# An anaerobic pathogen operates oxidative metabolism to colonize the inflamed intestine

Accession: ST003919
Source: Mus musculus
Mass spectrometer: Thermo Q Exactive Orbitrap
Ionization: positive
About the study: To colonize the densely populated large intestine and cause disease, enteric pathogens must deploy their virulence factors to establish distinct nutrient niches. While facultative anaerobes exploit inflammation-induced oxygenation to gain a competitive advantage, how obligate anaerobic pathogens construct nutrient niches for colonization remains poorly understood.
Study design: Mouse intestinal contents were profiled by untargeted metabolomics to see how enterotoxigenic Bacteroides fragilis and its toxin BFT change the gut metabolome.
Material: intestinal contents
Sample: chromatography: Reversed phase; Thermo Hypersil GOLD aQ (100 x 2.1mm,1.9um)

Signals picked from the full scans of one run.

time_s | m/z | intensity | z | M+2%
170 | 131.049 | 1.3e6 | - | -
170 | 149.060 | 1.0e6 | - | -
170 | 107.049 | 8.2e5 | - | -
170 | 113.964 | 7.8e5 | - | -
171 | 121.084 | 4.6e6 | - | -
171 | 103.054 | 4.3e6 | 1 | -
171 | 331.165 | 1.6e6 | 1 | -
171 | 85.085 | 1.6e6 | - | -
171 | 100.076 | 1.1e6 | 1 | -
171 | 188.068 | 1.7e6 | - | -
171 | 382.143 | 8.2e5 | 1 | -
172 | 288.192 | 1.1e6 | 1 | -
172 | 285.156 | 7.8e5 | 1 | 9
173 | 263.117 | 1.2e6 | 1 | -
174 | 231.145 | 2.6e6 | 1 | 8
174 | 260.092 | 1.3e6 | 1 | -
174 | 187.144 | 2.1e6 | 2 | -
174 | 141.959 | 8.2e5 | - | -
174 | 98.512 | 8.7e5 | - | -
178 | 118.086 | 2.2e6 | - | -
178 | 318.166 | 1.0e6 | 1 | -
182 | 118.086 | 2.2e6 | - | -
182 | 425.239 | 3.8e6 | 1 | 3
183 | 200.092 | 2.6e6 | 1 | -
183 | 213.123 | 1.1e6 | 2 | -
183 | 224.092 | 1.0e6 | - | -
184 | 100.076 | 9.4e5 | 1 | -
184 | 187.144 | 1.6e6 | - | -
184 | 204.087 | 8.8e5 | - | -
186 | 315.170 | 1.7e6 | 1 | 2
187 | 219.134 | 7.0e6 | 1 | 1
191 | 295.129 | 1.9e6 | 1 | -
193 | 297.145 | 8.8e5 | 1 | -
195 | 271.129 | 8.9e5 | 1 | -
196 | 250.032 | 7.8e5 | 1 | -
197 | 260.161 | 3.5e6 | 1 | -
197 | 246.145 | 3.0e6 | 1 | -
197 | 331.198 | 2.2e6 | 1 | -
197 | 442.230 | 9.5e5 | 1 | -
197 | 267.147 | 1.6e6 | 2 | -
197 | 332.182 | 1.0e6 | 1 | -
197 | 204.143 | 8.9e5 | - | -
198 | 302.177 | 7.8e5 | 2 | -
198 | 398.141 | 3.4e6 | 1 | 8
198 | 425.239 | 2.7e6 | 1 | 2
198 | 201.171 | 2.4e6 | 1 | -
198 | 249.127 | 1.6e6 | - | -
198 | 486.247 | 8.6e5 | 3 | -
198 | 204.143 | 1.2e6 | - | -
199 | 118.086 | 2.1e6 | - | -
199 | 281.150 | 1.9e6 | 1 | -
200 | 439.677 | 1.5e6 | - | -
201 | 195.123 | 1.8e6 | - | -
201 | 363.141 | 1.1e6 | 1 | -
201 | 294.181 | 2.4e6 | 1 | -
202 | 195.123 | 6.2e6 | - | -
203 | 281.107 | 9.7e5 | 1 | -
203 | 201.147 | 9.0e5 | 2 | -
204 | 212.149 | 1.4e6 | 1 | -
204 | 217.105 | 1.0e6 | 1 | -
204 | 242.100 | 3.1e6 | 1 | -
204 | 196.097 | 1.1e6 | 1 | -
204 | 367.205 | 2.2e6 | 1 | 5
205 | 461.211 | 2.2e6 | 1 | 3
205 | 221.121 | 2.5e6 | 1 | -
205 | 196.097 | 1.4e6 | - | -
207 | 98.512 | 7.9e5 | - | -
207 | 208.061 | 1.0e6 | 1 | -
208 | 98.512 | 8.2e5 | - | -
209 | 281.150 | 7.3e6 | 1 | 1
209 | 201.147 | 8.1e5 | 2 | -
210 | 381.193 | 8.4e5 | 2 | -
211 | 189.123 | 5.6e6 | - | -
211 | 219.134 | 3.4e6 | - | -
211 | 298.148 | 1.8e6 | - | -
213 | 189.123 | 8.6e6 | 1 | 1
213 | 219.134 | 5.6e6 | 1 | 1
213 | 229.658 | 1.0e6 | 2 | -
214 | 304.187 | 8.2e5 | - | -
214 | 448.205 | 7.7e5 | 1 | 10
215 | 261.145 | 3.4e6 | 1 | -
215 | 247.129 | 1.2e6 | 1 | -
215 | 259.171 | 9.1e5 | 2 | -
216 | 492.184 | 1.3e6 | 1 | 3
218 | 246.145 | 3.2e6 | 1 | -
218 | 451.769 | 9.5e5 | 2 | -
218 | 301.515 | 9.0e5 | 3 | -
218 | 176.071 | 2.4e6 | 1 | -
218 | 196.097 | 1.5e6 | 1 | -
218 | 284.124 | 1.1e6 | 1 | -
219 | 187.144 | 2.3e6 | 2 | -
219 | 290.171 | 1.4e6 | 1 | -
219 | 373.281 | 9.6e5 | 1 | -
219 | 266.505 | 8.1e5 | 3 | -
219 | 167.045 | 9.1e5 | - | -
220 | 265.176 | 8.5e5 | 2 | -
221 | 217.064 | 1.3e6 | 1 | 5
221 | 340.125 | 8.1e5 | 1 | -
221 | 448.205 | 7.4e5 | 1 | 10
221 | 189.069 | 7.8e5 | 1 | -
221 | 237.123 | 2.7e6 | 1 | -
222 | 228.069 | 4.0e6 | 1 | 4
222 | 260.161 | 2.6e6 | 1 | -
223 | 279.134 | 1.8e6 | 1 | -
224 | 458.172 | 1.3e6 | 1 | 5
224 | 237.160 | 2.0e6 | 1 | -
225 | 223.108 | 1.3e6 | 1 | -
226 | 118.086 | 1.9e6 | - | -
226 | 85.085 | 1.8e6 | - | -
226 | 348.177 | 8.4e5 | - | -
226 | 295.165 | 9.2e5 | 1 | -
226 | 238.094 | 2.5e6 | 1 | -
226 | 274.176 | 1.4e6 | 1 | -
226 | 540.278 | 9.0e5 | 1 | -
227 | 307.165 | 2.3e6 | 1 | -
229 | 249.127 | 2.3e6 | 1 | 4
230 | 220.118 | 1.3e6 | 1 | -
231 | 307.140 | 2.0e6 | 1 | -
231 | 523.291 | 6.0e6 | 2 | -
231 | 349.196 | 4.7e6 | 3 | -
232 | 332.182 | 7.8e5 | 1 | -
233 | 146.060 | 2.5e6 | - | -
233 | 315.166 | 8.9e5 | 1 | -
234 | 229.155 | 6.5e6 | 1 | -
234 | 233.150 | 3.5e6 | 1 | -
234 | 118.086 | 2.2e6 | - | -
235 | 338.171 | 1.1e6 | 1 | -
235 | 146.060 | 5.0e6 | 1 | 13
235 | 230.042 | 9.6e5 | 1 | -
235 | 300.192 | 8.3e5 | 1 | -
235 | 222.113 | 9.5e5 | - | -
236 | 208.061 | 2.2e6 | 1 | -
236 | 265.668 | 1.9e6 | 2 | -
236 | 216.102 | 1.6e6 | 1 | 5
236 | 240.084 | 1.2e6 | 1 | -
236 | 130.050 | 1.1e6 | - | -
236 | 425.239 | 7.9e5 | 1 | -
237 | 189.123 | 8.5e6 | 1 | 1
238 | 332.181 | 1.2e6 | 1 | -
238 | 174.022 | 8.8e5 | 1 | 5
239 | 315.166 | 1.6e6 | 1 | -
239 | 318.166 | 7.9e5 | 1 | -
241 | 247.129 | 3.4e6 | 1 | -
241 | 317.182 | 1.0e6 | 1 | -
241 | 295.176 | 8.9e5 | 1 | -
242 | 354.152 | 3.1e6 | 1 | 8
243 | 666.278 | 9.7e5 | 2 | -
243 | 409.147 | 7.9e5 | 1 | -
245 | 261.145 | 6.6e6 | 1 | 1
245 | 243.134 | 1.4e6 | 1 | -
245 | 368.229 | 1.8e6 | 1 | -
245 | 255.134 | 1.5e6 | - | -
246 | 364.223 | 9.6e5 | 1 | -
247 | 416.712 | 7.4e5 | 2 | -
247 | 299.124 | 9.7e5 | 1 | -
248 | 304.150 | 1.7e6 | 1 | -
248 | 377.146 | 8.1e5 | - | -
248 | 420.769 | 1.3e6 | 2 | -
248 | 280.848 | 1.0e6 | 3 | -
248 | 430.176 | 1.1e6 | 1 | 4
249 | 232.154 | 8.2e5 | 1 | 10
250 | 567.299 | 1.2e6 | 1 | 8
250 | 284.153 | 9.4e5 | 2 | -
250 | 257.173 | 2.8e6 | 2 | -
250 | 513.340 | 2.4e6 | 1 | 4
250 | 118.086 | 2.0e6 | - | -
252 | 397.214 | 1.3e6 | 2 | -
253 | 364.223 | 1.2e6 | 1 | -
254 | 332.182 | 7.4e5 | 1 | -
254 | 247.129 | 2.7e6 | 1 | -
255 | 222.087 | 1.8e6 | 1 | -
257 | 308.197 | 2.4e6 | 1 | -
257 | 325.139 | 8.9e5 | - | -
257 | 296.135 | 8.4e5 | 1 | -
257 | 406.208 | 1.1e6 | 1 | -
258 | 270.134 | 5.7e6 | 1 | 1
258 | 204.136 | 1.2e6 | 2 | -
259 | 374.713 | 2.5e6 | 2 | -
259 | 102.091 | 1.2e6 | 1 | -
259 | 341.134 | 7.6e5 | 1 | -
261 | 387.703 | 1.1e6 | 2 | -
261 | 471.227 | 1.2e6 | 1 | -
264 | 345.213 | 1.1e6 | 1 | -
264 | 204.066 | 8.5e5 | 1 | -
266 | 435.297 | 9.9e5 | 1 | -
267 | 253.118 | 3.9e6 | 1 | -
267 | 318.689 | 8.8e5 | 2 | -
267 | 302.207 | 7.5e5 | 1 | -
268 | 437.243 | 9.3e5 | 2 | -
268 | 317.182 | 1.0e6 | 1 | -
268 | 262.841 | 7.7e5 | 3 | -
269 | 229.155 | 4.2e6 | 1 | -
269 | 407.192 | 1.1e6 | 1 | -
269 | 340.125 | 1.0e6 | 1 | -
269 | 538.262 | 7.5e5 | 1 | 8
270 | 267.170 | 9.9e5 | 1 | -
270 | 337.198 | 1.7e6 | 1 | -
270 | 331.197 | 1.1e6 | 1 | -
271 | 293.161 | 1.1e6 | 1 | -
271 | 280.129 | 1.7e6 | 1 | -
273 | 397.219 | 2.2e6 | 3 | -
273 | 595.325 | 1.2e6 | 2 | -
273 | 209.122 | 8.2e5 | 1 | -
273 | 326.037 | 8.5e5 | 1 | -
273 | 258.169 | 7.4e5 | 2 | -
273 | 682.264 | 8.7e5 | 2 | -
274 | 304.187 | 1.9e6 | 1 | -
274 | 260.067 | 1.2e6 | 1 | -
274 | 191.089 | 7.8e6 | 1 | 1
274 | 318.166 | 8.0e5 | 1 | -
274 | 118.086 | 1.9e6 | - | -
274 | 265.668 | 1.4e6 | 2 | -
275 | 188.071 | 8.5e6 | 1 | -
275 | 206.101 | 2.8e6 | 1 | -
275 | 189.074 | 9.9e5 | - | -
275 | 256.175 | 1.0e6 | 1 | -
276 | 239.149 | 1.3e6 | 1 | -
276 | 302.207 | 1.2e6 | 1 | -
276 | 384.176 | 8.8e5 | 1 | 31
278 | 295.165 | 1.4e6 | 1 | -
278 | 385.724 | 9.1e5 | 2 | -
278 | 294.145 | 8.9e5 | 1 | -
278 | 375.187 | 8.3e5 | 1 | -
278 | 509.276 | 4.2e6 | 1 | -
279 | 255.134 | 9.9e5 | 1 | -
280 | 366.177 | 8.3e5 | 1 | -
280 | 346.197 | 8.7e5 | 1 | 7
280 | 467.250 | 9.1e5 | 1 | -
281 | 118.086 | 1.8e6 | - | -
282 | 223.108 | 4.1e6 | 1 | 1
282 | 394.711 | 1.1e6 | 2 | -
282 | 229.671 | 1.0e6 | 2 | -
282 | 243.674 | 9.5e5 | 2 | -
283 | 248.092 | 2.3e6 | 1 | -
283 | 225.123 | 1.1e6 | 1 | -
284 | 348.176 | 8.2e5 | 1 | -
284 | 146.118 | 1.3e6 | - | -
284 | 274.176 | 8.3e5 | 1 | -
285 | 263.103 | 8.1e5 | 1 | -
286 | 378.206 | 5.4e6 | 1 | 4
287 | 437.239 | 4.7e6 | 1 | 3
287 | 288.192 | 2.0e6 | 1 | -
287 | 515.275 | 8.2e5 | 2 | -
287 | 314.195 | 1.7e6 | 2 | -
287 | 343.853 | 9.6e5 | 3 | -
289 | 348.190 | 1.5e6 | 2 | -
289 | 85.085 | 1.2e6 | - | -
289 | 237.123 | 2.1e6 | - | -
290 | 237.123 | 3.0e6 | 1 | -
290 | 304.176 | 7.8e5 | 1 | -
291 | 332.182 | 1.1e6 | 1 | -
291 | 662.299 | 1.2e6 | 1 | 6
291 | 229.155 | 2.5e6 | - | -
292 | 267.134 | 1.5e6 | 1 | -
292 | 263.143 | 1.5e6 | 1 | 6
293 | 229.155 | 2.4e6 | 1 | 2
295 | 281.113 | 1.9e6 | 1 | -
295 | 192.069 | 1.5e6 | 1 | 5
295 | 305.171 | 1.8e6 | 1 | -
296 | 114.091 | 1.9e6 | 1 | -
297 | 245.048 | 2.2e6 | 1 | 5
297 | 114.091 | 1.9e6 | - | -
298 | 248.092 | 2.3e6 | 1 | -
298 | 332.182 | 8.2e5 | 1 | -
299 | 529.751 | 1.3e6 | 2 | -
299 | 353.503 | 9.1e5 | 3 | -
299 | 406.158 | 8.0e5 | 1 | -
299 | 384.176 | 3.5e6 | 1 | 2
299 | 295.165 | 1.7e6 | 1 | 5
301 | 336.228 | 9.8e5 | 1 | -
302 | 245.161 | 1.2e6 | 1 | -
302 | 295.140 | 1.4e6 | 1 | -
302 | 295.129 | 1.6e6 | - | -
303 | 281.113 | 1.7e6 | 1 | -
304 | 467.250 | 1.2e6 | 1 | -
305 | 224.092 | 7.9e5 | 1 | -
306 | 314.207 | 1.0e6 | 1 | -
306 | 483.245 | 1.4e6 | 1 | -
307 | 376.150 | 7.6e5 | 1 | -
307 | 531.260 | 7.5e5 | 1 | -
307 | 356.709 | 1.8e6 | 2 | -
308 | 301.151 | 1.4e6 | 1 | -
308 | 466.161 | 1.2e6 | 1 | 14
308 | 268.118 | 9.2e5 | 1 | -
308 | 344.145 | 2.2e6 | 1 | -
308 | 425.192 | 1.3e6 | 1 | -
308 | 362.207 | 1.2e6 | 1 | -
308 | 288.192 | 7.6e5 | 1 | -
309 | 234.134 | 1.6e6 | 1 | -
311 | 261.145 | 7.9e5 | 1 | -
312 | 336.228 | 2.2e6 | 1 | -
312 | 332.181 | 1.3e6 | 1 | -
313 | 207.102 | 3.8e6 | 1 | -
313 | 436.235 | 8.2e5 | 2 | -
313 | 265.105 | 7.5e5 | 1 | -
313 | 287.682 | 1.3e6 | 2 | -
314 | 210.113 | 1.3e6 | 1 | -
315 | 231.170 | 7.6e6 | 1 | 1
315 | 421.229 | 9.4e5 | 1 | -
316 | 305.171 | 8.5e5 | 1 | -
317 | 453.234 | 7.1e6 | 1 | 3
317 | 467.250 | 1.0e6 | - | -
318 | 281.150 | 2.7e6 | 1 | -
319 | 263.142 | 9.5e5 | 1 | 5
319 | 513.307 | 1.9e6 | 1 | 5
320 | 337.162 | 1.4e6 | 1 | -
320 | 245.161 | 1.2e6 | 1 | -
321 | 215.187 | 9.3e5 | 1 | -
321 | 509.775 | 2.3e6 | 2 | -
321 | 295.165 | 1.9e6 | 1 | -
321 | 225.123 | 9.1e5 | 1 | -
322 | 532.790 | 9.9e5 | 2 | -
322 | 319.151 | 2.1e6 | 1 | 4
325 | 89.060 | 9.9e5 | 1 | -
325 | 118.086 | 1.8e6 | - | -
326 | 315.203 | 7.8e5 | 2 | -
326 | 263.139 | 4.0e6 | 1 | -
326 | 382.245 | 1.3e6 | 1 | -
328 | 373.245 | 1.1e6 | 1 | -
328 | 287.682 | 7.8e5 | 2 | -
328 | 307.697 | 3.2e6 | 2 | -
329 | 614.387 | 1.8e6 | 1 | 5
329 | 351.228 | 8.8e5 | 1 | -
330 | 344.182 | 7.5e5 | 1 | -
330 | 118.086 | 1.6e6 | - | -
330 | 349.151 | 1.4e6 | 1 | 3
330 | 344.205 | 1.4e6 | 2 | -
330 | 687.404 | 7.6e5 | 1 | 7
331 | 468.743 | 1.4e6 | 2 | -
331 | 337.162 | 7.7e5 | 1 | -
331 | 301.151 | 7.5e5 | 1 | -
332 | 210.113 | 8.7e5 | - | -
333 | 321.176 | 7.6e5 | 2 | -
333 | 208.061 | 1.6e6 | 1 | -
333 | 210.113 | 1.3e6 | 1 | -
335 | 83.061 | 8.0e5 | - | -
335 | 265.155 | 3.6e6 | 1 | -
338 | 267.134 | 8.7e5 | 1 | -
339 | 285.108 | 1.9e6 | 1 | -
339 | 190.050 | 1.3e6 | - | -
339 | 302.503 | 1.9e6 | 3 | -
339 | 453.251 | 1.5e6 | 2 | -
339 | 365.138 | 1.4e6 | 1 | 5
339 | 180.102 | 1.3e6 | 1 | -
339 | 440.232 | 9.6e5 | 2 | -
340 | 230.042 | 7.9e6 | - | -
340 | 323.710 | 8.2e5 | - | -
340 | 241.118 | 1.1e6 | 1 | -
340 | 536.293 | 4.5e6 | 2 | -
340 | 197.129 | 1.2e6 | 1 | -
340 | 646.413 | 1.1e6 | 1 | -
340 | 387.119 | 1.0e6 | 1 | -
340 | 83.061 | 9.0e5 | - | -
341 | 439.255 | 1.4e6 | 1 | -
341 | 253.118 | 9.9e5 | - | -
341 | 190.050 | 6.5e6 | - | -
341 | 295.129 | 1.4e6 | 1 | -
341 | 246.016 | 1.2e6 | 1 | 10
341 | 209.058 | 7.5e5 | - | -
342 | 118.086 | 2.1e6 | - | -
342 | 263.142 | 2.1e6 | 1 | 4
343 | 359.229 | 1.0e6 | 1 | -
343 | 542.809 | 9.0e5 | 2 | -
343 | 236.678 | 1.3e6 | 2 | -
343 | 336.228 | 1.2e6 | 1 | -
343 | 378.129 | 9.8e5 | 1 | -
343 | 190.050 | 2.8e6 | - | -
343 | 472.349 | 1.2e6 | 1 | -
345 | 181.050 | 3.5e6 | 1 | -
345 | 198.076 | 2.0e6 | - | -
345 | 203.032 | 1.8e6 | 1 | -
345 | 316.223 | 1.2e6 | 1 | -
345 | 335.198 | 9.9e5 | 3 | -
345 | 330.120 | 2.2e6 | 1 | 5
345 | 365.157 | 2.0e6 | 1 | -
345 | 502.293 | 1.3e6 | 2 | -
345 | 130.159 | 1.9e6 | 1 | -
346 | 198.076 | 1.6e6 | - | -
346 | 230.660 | 7.6e5 | 2 | -
350 | 310.147 | 8.0e6 | 1 | 1
350 | 247.108 | 2.4e6 | 1 | -
351 | 558.306 | 7.8e5 | 2 | -
352 | 279.145 | 9.2e5 | 1 | -
353 | 85.085 | 9.6e5 | 1 | -
354 | 469.241 | 3.0e6 | 2 | -
355 | 448.219 | 2.6e6 | 1 | -
355 | 118.086 | 1.8e6 | - | -
357 | 258.097 | 1.1e6 | 1 | -
357 | 316.223 | 1.3e6 | 1 | -
359 | 467.250 | 1.5e6 | 1 | 3
360 | 118.086 | 1.7e6 | - | -
360 | 504.735 | 1.1e6 | 2 | -
360 | 386.171 | 9.2e5 | 1 | -
361 | 295.165 | 2.1e6 | 1 | -
362 | 215.082 | 2.0e6 | 1 | -
362 | 360.213 | 8.3e5 | 1 | -
365 | 118.086 | 1.8e6 | - | -
365 | 217.097 | 1.6e6 | 1 | -
365 | 318.202 | 8.1e5 | 1 | -
366 | 409.216 | 1.6e6 | 1 | 5
